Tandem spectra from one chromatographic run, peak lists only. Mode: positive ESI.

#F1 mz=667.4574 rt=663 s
203.0909,9
232.1131,6
261.1331,7
389.2542,6
409.2722,7
438.2908,8
447.3008,13
467.3102,5
496.8429,5
505.3279,5
561.3611,5
563.3673,6
621.4171,8
667.4584,100

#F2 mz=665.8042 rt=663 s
115.0741,50
117.0907,100
157.1185,47
174.0745,41
203.0969,54
232.1097,47
261.1324,78
445.2759,49
447.2940,70
496.3278,53
563.3799,59
619.4151,50
621.4285,51
663.4717,92

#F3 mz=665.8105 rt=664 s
115.0747,81
117.0913,100
175.1297,60
203.0921,53
232.1093,49
389.2527,80
409.2690,77
409.7739,63
438.2944,74
447.2939,78
496.3372,65
505.3383,81
563.3775,48
621.4214,88

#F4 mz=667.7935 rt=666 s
117.0896,4
380.2460,5
389.2517,5
438.2933,5
445.2782,4
447.2928,7
448.2976,4
467.3081,5
496.3303,6
505.3357,8
525.3566,5
563.3793,4
621.4225,7
667.7937,100

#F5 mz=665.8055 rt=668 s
117.0911,74
186.1223,56
233.1753,56
380.2492,62
389.2495,94
409.2675,100
438.2905,92
447.2954,92
467.3097,79
496.3340,59
505.3385,78
525.3563,53
563.3771,79
621.4198,98

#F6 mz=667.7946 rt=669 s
117.0913,4
175.1327,4
380.2462,5
389.2512,5
409.2675,7
438.2907,6
447.2926,8
467.3110,7
496.3320,4
505.3353,6
525.3528,3
563.3796,5
621.4212,5
667.7939,100

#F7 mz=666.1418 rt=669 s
117.0915,58
175.1332,38
186.1240,43
233.1747,35
380.2488,86
389.2521,70
409.2679,56
438.2895,65
447.2944,100
467.3109,46
496.3306,68
505.3380,82
563.3792,74
621.4191,82

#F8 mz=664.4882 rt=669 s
117.0915,81
175.1330,55
380.2470,65
389.2519,83
409.2704,71
438.2901,69
438.7925,50
447.2937,100
467.3104,79
467.8130,47
496.3341,70
505.3371,93
563.3765,81
621.4210,82

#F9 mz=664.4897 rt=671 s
117.0905,67
175.1332,58
380.2472,56
389.2533,76
409.2668,54
438.2906,78
438.7910,47
447.2930,100
467.3119,61
496.3321,50
505.3347,83
525.3527,39
563.3775,73
621.4208,75

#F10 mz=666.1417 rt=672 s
117.0907,83
186.1234,43
380.2470,56
389.2523,86
409.2683,88
438.2886,96
438.7909,50
447.2934,100
467.3113,89
496.3322,54
505.3341,100
525.3541,52
563.3777,83
621.4203,98

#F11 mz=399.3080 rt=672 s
115.9642,10
116.9743,3
133.9722,4
397.2980,2
399.3090,100

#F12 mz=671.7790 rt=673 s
174.0731,5
209.0298,4
232.1132,4
261.1356,4
365.1462,5
505.3289,5
563.3766,4
621.4206,4
667.7935,15
668.1264,100
668.4625,87
668.7956,40
669.1250,11
669.4662,4

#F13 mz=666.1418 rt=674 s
117.0909,63
175.1326,42
380.2448,56
389.2528,65
409.2685,75
438.2893,59
438.7936,40
447.2937,100
467.3099,55
496.3316,55
505.3358,77
525.3552,41
563.3777,74
621.4204,70

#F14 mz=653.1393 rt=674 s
99.0815,8
108.0869,25
115.0750,8
117.0902,22
137.1066,8
157.1218,12
166.1285,9
175.1323,16
233.1742,10
337.1052,100
338.1085,18
447.2928,11
505.3347,8
563.3810,10

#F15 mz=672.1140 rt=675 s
174.0708,16
203.0939,17
232.1115,9
249.0643,13
261.1344,11
307.1072,11
365.1487,10
447.2917,9
505.3361,11
621.4187,13
668.1292,21
668.4643,100
668.7965,76
669.1326,34

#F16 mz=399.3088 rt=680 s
115.9635,9
116.9700,4
117.9596,4
133.9740,3
264.0989,3
337.1060,3
352.6798,12
399.3095,100

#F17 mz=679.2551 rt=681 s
115.0753,4
117.0905,5
337.1051,48
338.1072,7
365.1363,100
366.1388,22
437.2781,4
447.2975,3
496.3268,4
505.3334,3
563.3780,5
676.7897,10
677.1213,15
677.4584,11

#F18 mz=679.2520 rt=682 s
337.1041,53
338.1082,11
365.1363,100
366.1376,20
367.1390,4
389.2520,4
409.2662,4
467.3096,5
496.3284,4
505.3277,4
563.3774,5
676.7913,14
677.1235,13
677.4555,10

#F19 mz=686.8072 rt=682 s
175.1296,5
186.1285,6
380.2474,5
389.2528,5
409.2697,5
438.2935,8
447.2960,9
467.3093,5
496.8364,5
505.3376,9
563.3770,6
621.4158,8
679.4637,6
686.8073,100

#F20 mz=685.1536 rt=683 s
99.0801,42
117.0916,76
175.1309,43
337.1046,39
389.2487,81
409.2688,82
438.2930,47
447.2918,57
467.3092,69
496.3278,47
505.3351,100
563.3783,60
621.4189,75
679.4718,76

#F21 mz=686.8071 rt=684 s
117.0904,5
175.1343,5
233.1757,4
389.2509,7
409.2672,6
438.2911,10
447.2936,8
467.3073,9
496.3297,5
505.3360,9
563.3807,5
621.4208,7
679.4614,7
686.8050,100

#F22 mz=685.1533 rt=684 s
117.0907,53
175.1334,65
380.2475,57
389.2525,70
409.2704,58
438.2881,100
447.2917,79
467.3100,51
496.3310,79
505.3326,90
525.3559,52
563.3770,56
621.4280,64
679.4597,66

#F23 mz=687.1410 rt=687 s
117.0916,5
380.2455,5
389.2512,8
409.2677,7
438.2892,7
447.2941,9
467.3092,6
467.8116,5
496.3327,5
505.3354,7
563.3781,7
621.4223,6
679.4651,7
687.1420,100

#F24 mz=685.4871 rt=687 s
117.0915,71
186.1235,62
380.2476,50
389.2517,97
409.2671,96
438.2892,79
447.2946,80
467.3120,64
496.3314,67
505.3351,100
563.3771,70
621.4204,76
679.4614,98
680.4637,50

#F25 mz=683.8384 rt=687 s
117.0912,90
175.1324,75
380.2448,67
409.2698,94
438.2894,81
438.7894,78
447.2960,99
467.3133,75
496.3325,74
505.3354,79
525.3560,71
563.3779,82
621.4179,100
679.4623,88

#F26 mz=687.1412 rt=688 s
117.0912,7
380.2476,5
389.2523,7
409.2675,7
438.2888,6
447.2945,7
467.3115,7
496.3329,6
505.3355,6
525.3541,4
563.3783,4
621.4226,6
679.4622,7
687.1413,100

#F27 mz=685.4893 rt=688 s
117.0910,71
186.1233,49
380.2460,59
389.2502,75
409.2669,81
438.2884,71
447.2938,96
467.3124,64
496.3328,69
505.3376,100
525.3521,48
563.3771,78
621.4185,60
679.4634,97

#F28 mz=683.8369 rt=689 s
117.0911,85
175.1338,61
380.2476,69
389.2514,71
409.2670,98
438.2886,95
447.2953,100
467.3111,68
496.3331,72
505.3337,92
525.3530,59
563.3781,67
621.4183,82
679.4630,97

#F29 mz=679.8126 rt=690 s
117.0916,28
175.1321,18
337.1069,47
365.1364,100
366.1407,28
380.2464,19
389.2546,23
409.2674,24
438.2903,28
447.2930,33
467.3095,18
496.3307,24
505.3370,29
563.3795,19

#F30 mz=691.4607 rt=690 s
174.0715,10
203.0902,11
251.0613,6
307.1028,6
563.3816,6
621.4140,6
679.4601,7
687.1464,7
687.4733,20
687.8061,100
688.1420,68
688.4799,28
688.8104,10
691.4693,6

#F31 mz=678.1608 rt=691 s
117.0914,16
175.1339,13
337.1052,53
365.1367,100
366.1386,20
389.2514,19
409.2688,21
409.7696,13
438.2858,18
447.2968,18
467.3105,16
505.3319,17
525.3508,13
621.4205,14

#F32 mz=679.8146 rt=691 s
117.0916,28
175.1325,20
337.1047,41
365.1370,100
366.1398,19
389.2507,24
409.2690,24
438.2902,32
447.2936,27
467.3083,24
496.3305,19
505.3374,28
563.3795,24
621.4240,16

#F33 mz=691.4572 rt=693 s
174.0719,8
209.0307,7
249.0633,6
261.1329,6
307.1096,8
505.3338,6
563.3760,6
621.4180,8
679.4606,12
687.4728,18
687.8101,100
688.1453,71
688.4769,29
688.8138,9

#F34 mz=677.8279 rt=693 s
117.0910,19
175.1331,13
337.1039,40
365.1368,100
366.1412,17
380.2506,18
389.2514,19
438.2888,24
447.2952,18
467.3109,22
496.3311,18
505.3394,20
525.3518,14
563.3801,14

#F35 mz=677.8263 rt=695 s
117.0902,19
175.1322,12
337.1040,44
365.1357,100
366.1414,17
380.2460,16
389.2501,21
409.2686,19
438.2925,28
447.2961,25
467.3077,17
496.3309,18
505.3349,15
563.3761,18

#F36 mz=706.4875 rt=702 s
175.1331,8
365.1370,65
366.1393,12
409.2653,6
438.2910,5
447.2945,9
467.3095,10
496.3300,5
496.8318,6
505.3386,6
554.3779,5
621.4152,5
679.4590,5
706.4863,100

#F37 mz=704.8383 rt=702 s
117.0914,14
233.1749,9
365.1373,100
366.1405,18
389.2508,15
409.2688,14
438.2907,17
447.2942,22
467.3123,16
496.3300,19
505.3371,17
563.3777,13
621.4209,10
679.4603,12

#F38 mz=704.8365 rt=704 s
117.0912,20
365.1370,100
366.1397,16
380.2498,20
409.2656,21
409.7740,16
438.2910,29
447.2926,18
467.3109,24
496.3286,19
505.3372,20
563.3738,16
621.4164,17
679.4620,22

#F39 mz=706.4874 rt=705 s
117.0908,4
365.1373,19
366.1423,4
380.2494,3
389.2517,5
409.2671,7
438.2904,7
447.2890,6
467.3098,7
496.3294,5
505.3368,5
525.3521,4
679.4656,5
706.4874,100

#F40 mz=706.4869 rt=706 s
365.1361,22
380.2452,5
389.2515,6
409.2673,7
438.2916,6
447.2889,5
467.3084,9
496.3316,7
505.3366,6
525.3550,5
563.3755,5
621.4182,6
679.4614,6
706.4873,100

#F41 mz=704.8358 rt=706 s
117.0909,46
365.1364,100
380.2460,30
389.2519,37
409.2699,43
438.2907,58
438.7898,28
447.2926,53
467.3081,56
496.3322,35
505.3346,43
563.3775,46
621.4200,42
679.4601,45

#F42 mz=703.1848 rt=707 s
175.1326,54
365.1363,100
380.2452,56
409.2678,83
438.2885,89
447.2936,77
467.3118,84
496.3301,67
505.3378,79
525.3520,52
554.3721,51
563.3778,66
621.4197,75
679.4599,72

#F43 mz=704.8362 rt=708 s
117.0917,59
175.1328,38
365.1362,100
380.2479,40
389.2531,58
409.2685,72
438.2905,66
447.2941,49
467.3107,60
467.8110,38
505.3330,49
563.3782,41
621.4212,42
679.4628,60

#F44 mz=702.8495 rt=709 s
117.0907,72
365.1353,63
380.2465,60
389.2514,56
409.2684,87
438.2881,100
438.7921,51
447.2930,89
467.3091,70
496.3305,71
505.3357,80
525.3512,57
621.4205,54
679.4599,63

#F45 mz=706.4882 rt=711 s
117.0913,4
365.1355,8
380.2479,4
389.2521,5
409.2678,6
438.2899,6
447.2945,7
467.3087,5
496.3302,4
505.3341,6
563.3788,4
621.4197,5
679.4623,5
706.4875,100

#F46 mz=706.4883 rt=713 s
117.0909,3
365.1367,8
380.2464,4
389.2499,4
409.2691,5
438.2886,5
447.2936,5
467.3084,5
496.3330,4
505.3343,4
563.3778,4
621.4197,5
679.4605,4
706.4878,100

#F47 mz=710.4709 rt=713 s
365.1354,18
366.1389,6
505.3353,1
563.3757,2
621.4164,2
679.4656,2
706.1544,1
706.4888,18
706.7076,2
706.8215,100
707.1558,67
707.4927,34
707.8246,9
708.1681,3

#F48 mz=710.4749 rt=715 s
232.1149,2
249.0622,2
365.1355,17
366.1404,5
367.1421,2
621.4173,2
679.4604,2
706.1478,2
706.4881,15
706.8215,100
707.1548,69
707.4907,31
707.8210,7
708.1522,3

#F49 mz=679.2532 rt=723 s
337.1035,57
338.1051,10
365.1353,100
366.1381,24
367.1399,2

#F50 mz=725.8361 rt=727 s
117.0926,3
175.1324,3
233.1756,2
380.2401,3
409.2688,4
409.7682,3
438.2850,6
447.2931,3
467.3053,6
496.3357,2
525.8560,3
621.4208,2
679.4578,4
725.8344,100

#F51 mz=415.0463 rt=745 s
105.0331,29
149.0592,100
150.0630,8
150.9829,12
168.9934,4
176.9989,3
195.0095,6
212.9832,11
220.9867,3
230.9939,6
239.0002,15
265.0072,5
283.0249,20
284.0272,3

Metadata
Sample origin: Homo sapiens
Acquired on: maXis
Preparation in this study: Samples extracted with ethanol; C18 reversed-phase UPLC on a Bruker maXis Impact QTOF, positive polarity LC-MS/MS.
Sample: clinical group: healthy late preterm infant; material: oral cavity swab; method: C18 RP-UPLC maXis Impact positive mode
